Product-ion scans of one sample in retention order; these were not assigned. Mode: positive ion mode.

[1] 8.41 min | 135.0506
115.962 | 74%; 121.084 | 100%

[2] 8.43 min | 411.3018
113.055 | 14%; 155.147 | 11%; 163.141 | 13%; 177.159 | 10%;
216.931 | 15%; 270.980 | 14%; 308.811 | 11%; 330.250 | 13%;
331.249 | 14%; 342.072 | 16%; 353.279 | 10%; 373.164 | 14%;
376.320 | 17%; 411.306 | 100%

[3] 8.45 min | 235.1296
77.921 | 4%; 187.884 | 36%; 222.883 | 24%; 235.129 | 100%

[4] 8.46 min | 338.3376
119.088 | 31%; 135.004 | 41%; 139.114 | 40%; 238.221 | 30%;
240.246 | 49%; 241.230 | 47%; 250.928 | 49%; 255.260 | 39%;
268.264 | 39%; 298.986 | 44%; 303.298 | 100%; 304.302 | 44%;
321.312 | 47%; 338.336 | 86%

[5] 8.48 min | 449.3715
159.036 | 7%; 223.010 | 6%; 226.950 | 73%; 243.947 | 58%;
312.828 | 6%; 381.301 | 49%; 415.440 | 16%; 424.334 | 46%;
446.358 | 39%; 447.233 | 42%; 447.452 | 61%; 449.374 | 100%

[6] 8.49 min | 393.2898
158.961 | 46%; 166.159 | 41%; 205.155 | 69%; 237.150 | 34%;
281.913 | 73%; 326.161 | 60%; 353.279 | 27%; 375.297 | 56%;
385.834 | 9%; 391.167 | 69%; 391.209 | 100%; 391.272 | 43%

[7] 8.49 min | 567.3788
121.012 | 42%; 132.979 | 58%; 158.968 | 91%; 226.951 | 87%;
230.933 | 40%; 294.942 | 42%; 311.299 | 43%; 362.848 | 41%;
362.927 | 100%; 363.945 | 41%; 377.212 | 55%; 429.862 | 54%;
565.341 | 48%; 565.491 | 41%

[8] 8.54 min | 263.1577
116.142 | 73%; 144.003 | 49%; 179.912 | 100%; 222.186 | 80%;
252.861 | 69%; 261.125 | 60%

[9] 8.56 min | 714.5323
107.969 | 34%; 226.963 | 38%; 309.283 | 38%; 362.918 | 31%;
378.914 | 42%; 447.295 | 100%; 448.288 | 57%; 582.749 | 34%;
582.850 | 33%; 634.870 | 44%; 671.463 | 42%; 679.958 | 41%;
711.570 | 98%; 711.622 | 32%

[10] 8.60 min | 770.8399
216.922 | 22%; 226.952 | 100%; 294.952 | 21%; 362.934 | 28%;
428.188 | 28%; 429.214 | 30%; 430.915 | 46%; 485.420 | 25%;
498.897 | 44%; 566.892 | 36%; 592.509 | 23%; 702.866 | 33%;
721.766 | 38%; 748.864 | 21%

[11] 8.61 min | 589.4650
128.913 | 63%; 215.155 | 100%; 309.265 | 68%; 337.285 | 61%;
367.656 | 59%; 379.938 | 64%; 453.174 | 86%; 533.353 | 95%;
561.386 | 80%; 566.344 | 66%; 572.942 | 90%; 586.406 | 66%;
586.915 | 76%; 587.402 | 90%

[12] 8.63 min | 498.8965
188.012 | 18%; 226.953 | 100%; 227.948 | 21%; 271.898 | 20%;
294.943 | 18%; 343.188 | 25%; 362.912 | 27%; 362.936 | 32%;
416.231 | 21%; 431.911 | 21%; 493.287 | 18%; 496.307 | 18%;
496.338 | 22%; 497.047 | 19%

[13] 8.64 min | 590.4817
135.013 | 33%; 185.889 | 22%; 251.158 | 31%; 255.959 | 22%;
297.240 | 36%; 392.249 | 26%; 496.728 | 28%; 547.441 | 22%;
570.035 | 37%; 587.294 | 23%; 587.429 | 100%; 587.492 | 22%;
587.525 | 23%; 588.418 | 35%

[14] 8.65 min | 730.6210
393.299 | 100%; 394.262 | 12%; 394.301 | 25%; 395.231 | 16%;
395.303 | 11%; 430.919 | 15%; 490.899 | 12%; 498.892 | 10%;
638.426 | 11%; 640.036 | 12%; 710.149 | 10%; 727.507 | 23%;
728.020 | 18%; 728.484 | 12%

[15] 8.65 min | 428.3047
125.109 | 21%; 170.960 | 14%; 194.994 | 14%; 214.994 | 13%;
226.951 | 100%; 294.949 | 16%; 312.843 | 12%; 360.324 | 71%;
360.373 | 19%; 361.310 | 18%; 362.333 | 16%; 362.925 | 28%;
425.274 | 15%; 426.305 | 19%

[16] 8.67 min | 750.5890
92.897 | 11%; 226.954 | 11%; 301.165 | 10%; 413.265 | 100%;
414.266 | 47%; 415.264 | 18%; 416.276 | 19%; 431.265 | 10%;
442.875 | 10%; 681.829 | 11%; 692.226 | 14%; 726.793 | 13%;
737.759 | 11%; 748.844 | 10%

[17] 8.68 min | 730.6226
184.025 | 24%; 184.898 | 26%; 239.239 | 21%; 338.123 | 23%;
393.296 | 100%; 394.314 | 25%; 395.306 | 21%; 687.245 | 24%;
727.024 | 23%; 727.335 | 28%; 727.500 | 41%; 728.016 | 27%;
728.482 | 21%; 729.009 | 26%

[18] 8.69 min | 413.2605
131.165 | 98%; 144.087 | 83%; 226.958 | 77%; 246.231 | 79%;
277.904 | 55%; 299.161 | 64%; 301.143 | 83%; 338.863 | 74%;
343.211 | 75%; 369.418 | 94%; 370.214 | 100%; 370.367 | 68%;
372.162 | 57%; 411.426 | 64%

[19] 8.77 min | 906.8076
226.952 | 100%; 240.904 | 30%; 362.924 | 28%; 481.953 | 27%;
498.886 | 25%; 525.144 | 25%; 566.886 | 27%; 702.876 | 26%;
753.818 | 25%; 770.843 | 51%; 772.849 | 28%; 774.831 | 29%;
824.282 | 33%; 838.819 | 25%

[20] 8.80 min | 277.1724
89.923 | 8%; 107.076 | 63%; 153.055 | 100%; 191.836 | 10%;
219.126 | 93%; 271.131 | 36%; 275.154 | 70%

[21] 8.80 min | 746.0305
157.124 | 53%; 214.146 | 66%; 214.167 | 51%; 243.183 | 43%;
301.213 | 100%; 302.216 | 44%; 320.867 | 94%; 445.304 | 56%;
476.303 | 45%; 657.281 | 52%; 732.244 | 52%; 742.507 | 46%;
743.495 | 50%; 743.521 | 53%

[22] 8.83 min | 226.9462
133.018 | 19%; 134.923 | 7%; 145.956 | 17%; 157.194 | 6%;
158.965 | 100%; 159.154 | 13%; 159.968 | 27%; 163.958 | 20%;
185.112 | 21%; 197.064 | 18%; 225.129 | 31%; 226.946 | 15%

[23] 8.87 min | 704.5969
90.975 | 17%; 158.963 | 41%; 226.950 | 44%; 362.924 | 49%;
430.916 | 100%; 431.897 | 27%; 498.897 | 33%; 499.927 | 16%;
566.900 | 19%; 583.875 | 16%; 634.891 | 22%; 686.796 | 18%;
692.781 | 16%; 701.646 | 17%

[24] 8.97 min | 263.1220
187.875 | 38%; 190.979 | 39%; 252.864 | 45%; 260.061 | 5%;
261.018 | 28%; 261.041 | 42%; 261.147 | 14%; 263.121 | 100%

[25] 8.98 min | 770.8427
158.963 | 50%; 226.951 | 91%; 287.207 | 27%; 362.917 | 28%;
430.914 | 100%; 431.918 | 44%; 470.142 | 29%; 498.908 | 92%;
499.909 | 32%; 566.896 | 54%; 634.884 | 63%; 707.446 | 28%;
744.835 | 32%; 745.139 | 28%

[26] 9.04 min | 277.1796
149.978 | 16%; 197.703 | 12%; 277.177 | 100%

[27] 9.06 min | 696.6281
216.928 | 42%; 226.947 | 45%; 277.142 | 49%; 311.298 | 93%;
352.895 | 100%; 424.901 | 48%; 489.785 | 45%; 558.845 | 43%;
561.332 | 45%; 577.359 | 47%; 638.825 | 43%; 682.740 | 47%;
694.617 | 68%; 696.634 | 55%

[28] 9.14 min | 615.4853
295.263 | 33%; 330.774 | 37%; 430.150 | 31%; 547.422 | 29%;
570.053 | 44%; 580.411 | 30%; 588.055 | 38%; 611.583 | 29%;
611.898 | 32%; 612.267 | 35%; 612.419 | 29%; 613.476 | 47%;
613.523 | 30%; 615.489 | 100%

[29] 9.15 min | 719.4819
107.965 | 40%; 207.213 | 45%; 222.907 | 44%; 226.951 | 50%;
226.999 | 41%; 228.961 | 46%; 242.853 | 43%; 331.226 | 47%;
430.908 | 45%; 670.932 | 42%; 716.798 | 59%; 717.019 | 39%;
717.488 | 41%; 719.492 | 100%

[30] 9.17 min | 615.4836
82.095 | 21%; 182.965 | 25%; 336.920 | 19%; 352.898 | 23%;
355.078 | 22%; 487.387 | 24%; 593.718 | 30%; 611.929 | 19%;
612.425 | 26%; 612.580 | 20%; 612.924 | 19%; 613.406 | 24%;
613.485 | 34%; 615.492 | 100%

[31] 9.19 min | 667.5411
227.965 | 15%; 284.274 | 15%; 309.273 | 14%; 362.072 | 14%;
362.925 | 20%; 431.910 | 17%; 531.177 | 15%; 643.566 | 14%;
648.092 | 16%; 648.421 | 17%; 655.445 | 14%; 665.458 | 29%;
665.579 | 16%; 667.540 | 100%

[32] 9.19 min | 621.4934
158.968 | 37%; 212.919 | 43%; 226.943 | 38%; 281.005 | 43%;
344.868 | 54%; 349.165 | 50%; 362.940 | 40%; 420.884 | 38%;
545.129 | 36%; 584.847 | 50%; 603.060 | 38%; 619.405 | 38%;
619.525 | 100%; 621.502 | 66%

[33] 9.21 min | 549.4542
178.989 | 60%; 227.233 | 57%; 296.334 | 57%; 297.071 | 47%;
335.216 | 57%; 434.873 | 49%; 480.159 | 45%; 511.298 | 53%;
546.449 | 49%; 546.488 | 48%; 546.826 | 55%; 547.342 | 48%;
547.440 | 71%; 549.456 | 100%

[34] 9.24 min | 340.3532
127.114 | 23%; 198.186 | 29%; 240.234 | 25%; 273.143 | 23%;
273.179 | 22%; 286.708 | 22%; 301.216 | 22%; 321.316 | 19%;
338.163 | 20%; 338.240 | 7%; 338.338 | 43%; 338.375 | 20%;
340.355 | 100%

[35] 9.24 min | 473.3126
149.004 | 100%; 150.014 | 77%; 150.998 | 51%; 160.006 | 45%;
165.017 | 47%; 200.064 | 58%; 200.947 | 49%; 227.065 | 52%;
230.920 | 51%; 240.089 | 48%; 270.981 | 47%; 304.305 | 49%;
391.291 | 56%; 406.936 | 51%

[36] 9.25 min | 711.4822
158.963 | 100%; 226.944 | 53%; 226.963 | 64%; 263.135 | 46%;
298.917 | 45%; 302.866 | 42%; 339.145 | 56%; 573.447 | 53%;
577.481 | 46%; 674.495 | 43%; 706.821 | 64%; 708.979 | 44%;
709.016 | 62%; 709.498 | 58%

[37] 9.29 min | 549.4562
158.101 | 17%; 165.045 | 14%; 186.090 | 17%; 259.026 | 18%;
296.246 | 14%; 320.154 | 16%; 351.397 | 17%; 352.894 | 16%;
452.874 | 17%; 519.704 | 14%; 546.495 | 17%; 546.543 | 19%;
547.297 | 18%; 549.464 | 100%

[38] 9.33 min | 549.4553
226.940 | 49%; 261.026 | 55%; 277.131 | 64%; 277.206 | 51%;
278.209 | 53%; 287.150 | 51%; 296.345 | 52%; 308.724 | 52%;
310.994 | 48%; 312.039 | 62%; 474.945 | 59%; 546.503 | 49%;
547.335 | 100%; 547.846 | 52%

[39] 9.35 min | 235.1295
105.891 | 10%; 156.071 | 17%; 179.152 | 6%; 189.061 | 24%;
212.890 | 12%; 235.131 | 100%

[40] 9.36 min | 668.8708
158.964 | 35%; 226.952 | 100%; 252.267 | 27%; 283.264 | 30%;
284.260 | 24%; 358.328 | 24%; 362.922 | 36%; 364.944 | 27%;
430.913 | 49%; 498.912 | 37%; 566.882 | 27%; 599.560 | 27%;
603.489 | 46%; 666.651 | 29%

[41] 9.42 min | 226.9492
90.108 | 10%; 90.981 | 14%; 158.965 | 100%; 158.996 | 4%;
159.966 | 12%; 189.048 | 2%; 192.007 | 16%; 217.133 | 9%;
225.112 | 15%; 225.186 | 12%; 226.946 | 11%

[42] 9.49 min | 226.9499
90.979 | 12%; 158.965 | 100%; 188.102 | 9%; 191.100 | 11%;
196.107 | 11%; 214.778 | 9%; 221.095 | 9%; 225.111 | 13%

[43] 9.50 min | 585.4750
158.965 | 50%; 280.064 | 58%; 330.257 | 45%; 347.156 | 41%;
358.264 | 35%; 398.839 | 50%; 430.911 | 45%; 447.900 | 60%;
547.687 | 35%; 554.382 | 38%; 582.380 | 37%; 583.278 | 35%;
583.336 | 43%; 585.481 | 100%

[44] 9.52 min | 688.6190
158.962 | 43%; 226.953 | 34%; 601.585 | 38%; 616.121 | 39%;
619.522 | 43%; 653.452 | 34%; 667.782 | 38%; 684.571 | 40%;
685.433 | 76%; 685.701 | 46%; 686.300 | 39%; 686.431 | 46%;
686.491 | 66%; 688.622 | 100%

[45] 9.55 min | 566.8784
158.965 | 30%; 222.061 | 15%; 226.954 | 97%; 227.961 | 19%;
294.945 | 50%; 308.298 | 16%; 329.242 | 25%; 362.928 | 100%;
430.917 | 66%; 431.932 | 23%; 433.146 | 18%; 563.402 | 16%;
564.632 | 28%; 564.892 | 20%

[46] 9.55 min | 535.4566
123.114 | 23%; 226.949 | 51%; 362.923 | 23%; 369.946 | 28%;
399.958 | 23%; 430.918 | 26%; 445.220 | 30%; 469.380 | 41%;
532.036 | 23%; 532.364 | 52%; 532.481 | 24%; 532.693 | 24%;
532.872 | 23%; 535.453 | 100%

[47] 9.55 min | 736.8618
226.951 | 100%; 320.864 | 27%; 430.917 | 81%; 430.966 | 30%;
514.879 | 32%; 567.312 | 29%; 603.503 | 34%; 702.863 | 36%;
712.130 | 29%; 723.958 | 34%; 728.469 | 30%; 733.714 | 35%;
734.989 | 34%; 735.194 | 33%

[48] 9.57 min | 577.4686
158.961 | 63%; 226.949 | 55%; 320.853 | 57%; 469.393 | 60%;
497.963 | 46%; 543.872 | 60%; 545.809 | 60%; 551.034 | 69%;
571.548 | 78%; 574.412 | 45%; 574.994 | 42%; 575.409 | 45%;
575.471 | 48%; 575.753 | 100%

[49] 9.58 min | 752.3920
226.951 | 33%; 333.065 | 26%; 654.324 | 26%; 693.341 | 32%;
694.358 | 31%; 696.350 | 34%; 709.377 | 100%; 710.383 | 59%;
711.383 | 68%; 712.391 | 46%; 748.186 | 26%; 748.533 | 33%;
748.862 | 37%; 749.201 | 24%

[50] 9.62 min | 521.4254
105.071 | 100%; 123.114 | 84%; 184.895 | 74%; 226.960 | 74%;
247.175 | 69%; 249.188 | 83%; 295.236 | 59%; 296.252 | 100%;
320.866 | 79%; 485.284 | 59%; 506.588 | 71%; 518.411 | 71%;
519.059 | 59%; 519.458 | 67%

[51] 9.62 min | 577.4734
123.120 | 33%; 140.009 | 28%; 149.128 | 30%; 226.948 | 34%;
348.195 | 53%; 353.249 | 29%; 404.023 | 26%; 503.310 | 37%;
553.357 | 38%; 573.647 | 38%; 574.490 | 35%; 575.401 | 59%;
575.461 | 100%; 575.515 | 35%

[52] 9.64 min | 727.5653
212.103 | 31%; 226.948 | 58%; 230.932 | 31%; 685.442 | 33%;
686.429 | 38%; 690.471 | 32%; 694.719 | 33%; 714.865 | 36%;
723.560 | 40%; 724.506 | 44%; 724.577 | 39%; 725.001 | 44%;
725.557 | 32%; 727.566 | 100%

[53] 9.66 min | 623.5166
158.965 | 28%; 226.957 | 17%; 243.114 | 16%; 270.986 | 18%;
291.075 | 16%; 340.353 | 28%; 341.362 | 17%; 352.912 | 18%;
430.915 | 17%; 609.753 | 21%; 620.623 | 16%; 621.427 | 22%;
621.531 | 16%; 623.519 | 100%

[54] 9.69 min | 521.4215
183.957 | 65%; 218.921 | 80%; 226.952 | 53%; 250.172 | 52%;
298.346 | 57%; 313.202 | 77%; 320.867 | 93%; 321.248 | 60%;
381.227 | 58%; 388.854 | 68%; 453.260 | 50%; 456.839 | 52%;
459.480 | 78%; 519.433 | 100%

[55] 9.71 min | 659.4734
184.895 | 40%; 226.965 | 39%; 227.955 | 39%; 327.083 | 39%;
347.216 | 35%; 350.260 | 35%; 420.891 | 34%; 589.401 | 47%;
591.501 | 100%; 591.640 | 38%; 592.505 | 51%; 622.924 | 51%;
657.415 | 47%; 657.533 | 54%

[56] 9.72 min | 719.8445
216.925 | 30%; 226.943 | 59%; 310.907 | 36%; 311.932 | 35%;
362.937 | 42%; 379.420 | 34%; 542.935 | 31%; 688.729 | 100%;
689.486 | 34%; 692.929 | 30%; 697.164 | 50%; 716.386 | 48%;
717.699 | 40%; 718.184 | 53%

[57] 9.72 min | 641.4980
123.048 | 51%; 158.962 | 57%; 166.953 | 56%; 242.917 | 50%;
284.268 | 74%; 309.282 | 65%; 310.311 | 54%; 361.320 | 57%;
507.437 | 60%; 576.499 | 56%; 583.607 | 56%; 638.607 | 82%;
639.107 | 53%; 639.511 | 100%

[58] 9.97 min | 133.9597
83.692 | 100%; 121.092 | 98%

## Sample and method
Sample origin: Homo sapiens
Acquired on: maXis
Preparation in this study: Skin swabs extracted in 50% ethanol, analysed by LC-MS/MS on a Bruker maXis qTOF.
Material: facial skin swab
Time: day 1
Data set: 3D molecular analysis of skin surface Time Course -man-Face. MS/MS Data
